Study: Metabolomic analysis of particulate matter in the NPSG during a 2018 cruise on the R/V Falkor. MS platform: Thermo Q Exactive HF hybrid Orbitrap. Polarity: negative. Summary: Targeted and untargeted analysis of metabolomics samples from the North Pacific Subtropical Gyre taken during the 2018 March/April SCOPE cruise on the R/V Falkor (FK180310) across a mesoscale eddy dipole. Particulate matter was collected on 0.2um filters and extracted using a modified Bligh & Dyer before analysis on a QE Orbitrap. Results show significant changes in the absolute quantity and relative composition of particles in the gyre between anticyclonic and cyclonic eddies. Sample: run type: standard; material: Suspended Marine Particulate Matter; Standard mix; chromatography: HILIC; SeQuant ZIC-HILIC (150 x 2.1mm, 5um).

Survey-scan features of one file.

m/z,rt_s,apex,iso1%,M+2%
60.978,906,1.2e5,-,-
210.078,906,1.0e5,-,-
99.044,907,1.3e5,-,-
198.956,907,8.8e4,-,-
311.897,908,1.2e5,-,-
103.998,908,7.6e4,-,-
61.009,909,1.5e5,-,-
80.916,911,1.1e5,-,-
152.046,911,9.4e4,-,-
99.019,911,8.5e4,-,-
311.398,912,1.1e5,-,-
63.999,913,1.2e5,-,-
256.947,913,9.1e4,-,-
83.993,913,8.4e4,-,-
103.039,913,3.1e5,-,-
89.023,913,1.4e5,-,-
94.029,913,9.3e4,-,-
129.091,913,8.2e4,-,-
310.898,914,1.3e5,-,-
166.054,915,1.2e5,-,-
107.933,915,1.0e5,-,-
121.040,916,2.9e5,-,-
149.046,916,2.3e5,-,-
198.078,916,2.2e5,-,-
160.051,916,1.7e5,-,-
146.071,916,1.7e5,-,-
203.093,916,1.4e5,-,-
312.397,916,1.2e5,-,-
161.082,916,1.2e5,-,-
85.028,916,1.0e5,-,-
150.958,918,1.8e5,-,-
129.018,918,8.8e4,-,-
114.935,919,4.2e5,-,-
227.331,919,1.9e5,-,-
199.170,919,1.5e5,-,-
108.056,920,1.2e5,-,-
76.997,920,6.6e4,-,-
117.091,921,8.7e4,-,-
134.985,922,1.2e5,-,-
136.051,923,5.0e5,-,-
82.029,923,4.9e5,-,-
110.035,923,3.5e5,-,-
124.051,923,3.3e5,-,-
66.009,923,2.7e5,-,-
177.077,923,2.1e5,-,-
61.009,923,1.3e5,-,-
94.963,923,1.2e5,-,-
96.008,923,9.9e4,-,-
122.035,923,3.9e5,-,-
93.008,923,2.4e5,-,-
111.019,923,1.9e5,-,-
135.970,923,8.5e4,-,-
146.054,923,7.1e4,-,-
60.957,924,2.8e5,-,-
61.004,924,1.4e5,-,-
60.979,924,1.4e5,-,-
131.035,925,5.0e5,-,-
119.024,925,1.5e5,-,-
116.024,925,1.3e5,-,-
165.077,925,1.0e5,-,-
60.974,926,1.6e5,-,-
311.398,926,8.0e4,-,-
256.947,927,1.1e5,-,-
117.003,927,9.9e4,-,-
95.024,930,3.8e5,-,-
84.008,930,1.5e5,-,-
157.015,930,1.2e5,-,-
76.997,930,9.4e4,-,-
134.986,930,9.2e4,-,-
134.984,931,1.1e5,-,-
310.898,931,9.6e4,-,-
107.933,933,8.9e4,-,-
148.051,933,5.5e5,-,-
122.035,933,3.7e5,-,-
107.024,933,3.4e5,-,-
99.019,933,1.8e5,-,-
207.953,933,8.8e4,-,-
311.897,935,1.5e5,-,-
60.975,935,1.2e5,-,-
115.039,936,1.2e5,-,-
249.970,936,1.1e5,-,-
156.942,936,1.1e5,-,-
133.059,937,8.0e4,-,-
60.967,938,5.0e5,-,-
83.993,938,1.5e5,-,-
61.010,939,1.1e5,-,-
116.927,940,2.6e5,-,-
119.024,941,1.8e5,-,-
207.953,941,1.0e5,-,-
166.061,942,1.4e5,-,-
108.055,942,1.3e5,-,-
112.039,942,1.2e5,-,-
127.050,942,1.2e5,-,-
135.944,942,3.3e5,-,-
114.018,942,1.5e5,-,-
66.009,943,5.2e5,-,-
81.045,943,4.9e5,-,-
175.062,943,3.7e5,-,-
110.035,943,3.3e5,-,-
177.077,943,2.7e5,-,-
